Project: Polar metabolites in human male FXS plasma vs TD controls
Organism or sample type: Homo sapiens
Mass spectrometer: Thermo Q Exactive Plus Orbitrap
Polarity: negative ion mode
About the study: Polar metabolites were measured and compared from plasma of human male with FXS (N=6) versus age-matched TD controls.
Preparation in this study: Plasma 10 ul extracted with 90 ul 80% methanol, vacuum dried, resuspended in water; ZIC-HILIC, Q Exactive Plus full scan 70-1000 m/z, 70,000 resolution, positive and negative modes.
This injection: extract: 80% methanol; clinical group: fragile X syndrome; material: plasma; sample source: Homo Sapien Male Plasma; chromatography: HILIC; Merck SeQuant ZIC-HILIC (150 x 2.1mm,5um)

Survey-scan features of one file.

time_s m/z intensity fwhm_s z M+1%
9 76.003 3.8e5 6 - -
9 94.003 3.0e5 19 - -
9 100.998 1.7e5 16 - -
9 115.014 1.7e5 4 - -
9 141.029 9.1e4 7 - -
9 121.059 8.9e4 7 - -
9 135.038 8.9e4 12 - -
9 144.019 7.9e4 6 - -
9 174.041 7.5e4 6 - -
9 149.071 7.4e4 7 - -
9 124.014 7.1e4 7 - -
9 139.061 6.4e4 6 - -
11 94.976 6.9e4 16 - -
15 79.029 7.8e4 13 - -
17 220.083 6.4e4 10 - -
21 166.050 8.1e4 16 - -
21 158.054 6.5e4 6 - -
22 149.054 6.6e4 13 - -
27 164.034 7.3e4 78 - -
28 235.953 6.9e4 14 - -
28 140.071 6.4e4 17 - -
30 147.055 8.1e4 84 - -
30 121.059 8.0e4 14 - -
30 162.041 6.8e4 25 - -
31 123.030 1.1e5 9 - -
31 137.046 1.0e5 7 - -
31 84.019 9.0e4 9 - -
31 187.073 7.7e4 16 - -
31 146.046 7.3e4 14 - -
31 119.043 6.8e4 14 - -
31 220.084 6.3e4 4 - -
33 124.014 6.3e4 20 - -
34 79.029 1.1e5 54 - -
37 130.050 9.0e4 33 - -
38 215.093 6.8e4 12 - -
38 174.961 6.3e4 14 - -
40 123.066 7.7e4 14 - -
40 127.039 6.9e4 59 - -
40 126.027 6.8e4 12 - -
40 148.039 6.7e4 51 - -
41 139.974 7.5e4 39 - -
41 152.082 6.7e4 12 - -
41 138.055 6.3e4 32 - -
46 94.982 7.0e4 14 - -
48 123.901 6.4e4 30 - -
50 115.029 9.0e4 26 - -
50 160.070 6.4e4 6 - -
51 121.059 7.7e4 25 - -
51 84.019 7.4e4 14 - -
51 125.071 6.9e4 19 - -
53 137.046 8.6e4 27 - -
54 217.073 9.4e4 32 - -
54 187.073 8.8e4 12 - -
54 106.036 8.6e4 29 - -
54 215.093 6.3e4 6 - -
54 72.008 6.3e4 12 - -
56 162.959 6.5e4 12 - -
56 149.071 6.3e4 39 - -
57 92.013 6.4e4 6 - -
59 190.062 6.9e4 17 - -
59 135.038 6.8e4 23 - -
60 94.040 1.0e5 22 - -
60 115.014 9.2e4 9 - -
60 119.043 9.2e4 19 - -
60 192.077 8.1e4 17 - -
60 149.054 7.9e4 42 - -
60 215.068 7.1e4 6 - -
60 215.093 7.0e4 14 - -
60 187.098 6.8e4 19 - -
60 216.052 6.3e4 6 - -
61 155.035 1.2e5 43 - -
61 168.049 7.0e4 26 - -
69 73.016 8.3e4 7 - -
69 141.029 8.2e4 41 - -
69 153.066 7.6e4 59 - -
69 139.014 7.3e4 23 - -
69 167.045 7.1e4 9 - -
69 180.041 6.3e4 16 - -
70 106.036 8.3e4 25 - -
70 139.003 7.8e4 23 - -
70 123.901 6.9e4 25 - -
73 177.041 1.5e5 61 - -
73 176.082 1.4e5 54 - -
73 104.024 1.2e5 46 - -
73 168.041 7.4e4 14 - -
73 146.046 7.3e4 19 - -
73 187.081 7.1e4 19 - -
74 94.982 7.0e4 17 - -
74 135.038 6.8e4 10 - -
76 187.098 7.1e4 29 - -
76 219.088 6.3e4 10 - -
77 123.066 1.1e5 13 - -
77 115.029 1.0e5 12 - -
77 178.073 8.0e4 23 - -
77 174.041 7.1e4 39 - -
77 160.070 6.8e4 17 - -
77 124.059 6.7e4 13 - -
77 175.025 6.5e4 19 - -
79 76.003 2.3e5 16 - -
79 147.030 1.5e5 38 - -
79 97.003 1.3e5 14 - -
79 172.051 1.1e5 14 - -
79 137.046 1.0e5 13 - -
79 218.068 1.0e5 62 - -
79 218.104 9.2e4 45 - -
79 84.019 8.8e4 6 - -
79 180.077 8.6e4 62 - -
79 162.041 8.3e4 65 - -
79 124.014 8.0e4 17 - -
79 215.093 7.4e4 23 - -
79 144.019 7.4e4 54 - -
79 121.059 7.0e4 17 - -
79 220.084 6.9e4 13 - -
79 154.061 6.8e4 23 - -
79 190.062 6.8e4 16 - -
79 214.109 6.7e4 14 - -
79 217.084 6.6e4 16 - -
79 207.088 6.4e4 20 - -
79 164.057 6.3e4 12 - -
80 100.003 1.2e5 26 - -
80 73.016 8.8e4 6 - -
80 227.068 7.1e4 12 - -
80 170.081 6.6e4 25 - -
85 130.050 7.0e4 36 - -
86 93.045 8.9e4 80 - -
86 90.026 6.9e4 12 - -
88 123.901 6.9e4 20 - -
89 133.991 7.4e4 26 - -
90 169.051 1.5e5 20 - -
90 199.073 1.1e5 23 - -
90 115.029 1.0e5 10 - -
90 117.045 1.0e5 87 - -
90 94.992 9.9e4 17 - -
90 106.048 9.8e4 6 - -
90 201.089 8.5e4 20 - -
90 123.066 8.4e4 13 - -
90 122.054 8.0e4 39 - -
90 190.062 8.0e4 17 - -
90 151.039 7.8e4 65 - -
90 84.019 7.1e4 9 - -
90 197.082 7.0e4 20 - -
90 180.041 6.7e4 12 - -
92 108.032 8.0e4 23 - -
92 217.073 7.8e4 14 - -
93 162.019 6.4e4 10 - -
96 107.036 1.2e5 6 - -
98 139.006 1.4e5 25 - -
99 174.961 7.1e4 46 - -
101 94.976 7.7e4 41 - -
102 131.035 7.7e5 6 - -
102 104.024 1.3e5 12 - -
102 100.998 9.4e4 16 - -
102 125.071 7.1e4 17 - -
102 99.044 7.0e4 45 - -
104 317.022 1.3e5 10 2 48
104 318.020 6.5e4 6 - -
105 639.270 6.9e4 4 - -
105 509.331 1.9e5 7 1 29
105 495.316 1.1e5 6 - -
105 635.051 7.1e4 6 - -
105 647.248 6.3e4 4 - -
106 131.035 5.8e5 4 - -
106 280.242 4.5e5 4 - -
107 332.174 1.2e5 9 - -
107 661.440 1.1e5 3 - -
108 498.931 6.4e5 7 - -
108 561.490 5.0e5 13 1 48
108 280.743 3.2e5 6 - -
108 534.303 2.8e5 9 - -
108 484.306 2.3e5 6 - -
108 584.300 2.1e5 9 1 26
108 307.195 1.1e5 6 - -
108 292.241 7.2e4 4 - -
108 381.374 4.8e5 7 - -
108 395.390 3.6e5 9 1 32
108 462.964 2.5e5 9 - -
108 393.374 2.4e5 9 - -
108 418.974 2.3e5 9 - -
108 266.225 2.2e5 7 - -
108 309.174 2.1e5 6 - -
108 421.227 2.1e5 6 - -
108 365.343 2.1e5 9 - -
108 479.284 1.9e5 7 1 34
108 489.278 1.5e5 7 - -
108 294.620 1.3e5 7 - -
108 634.297 8.5e4 6 - -
109 885.551 7.1e5 7 1 44
109 279.735 6.5e5 7 - -
109 275.231 5.7e5 9 - -
109 276.210 2.7e5 7 2 37
109 379.358 2.1e5 6 - -
109 539.100 1.8e5 7 - -
109 367.358 1.7e5 9 - -
109 290.254 1.7e5 3 - -
109 353.216 1.3e5 6 - -
109 754.297 1.3e5 6 - -
109 353.201 1.1e5 7 - -
109 407.353 8.7e4 4 - -
109 367.231 8.6e4 4 - -
109 353.343 5.3e5 7 1 28
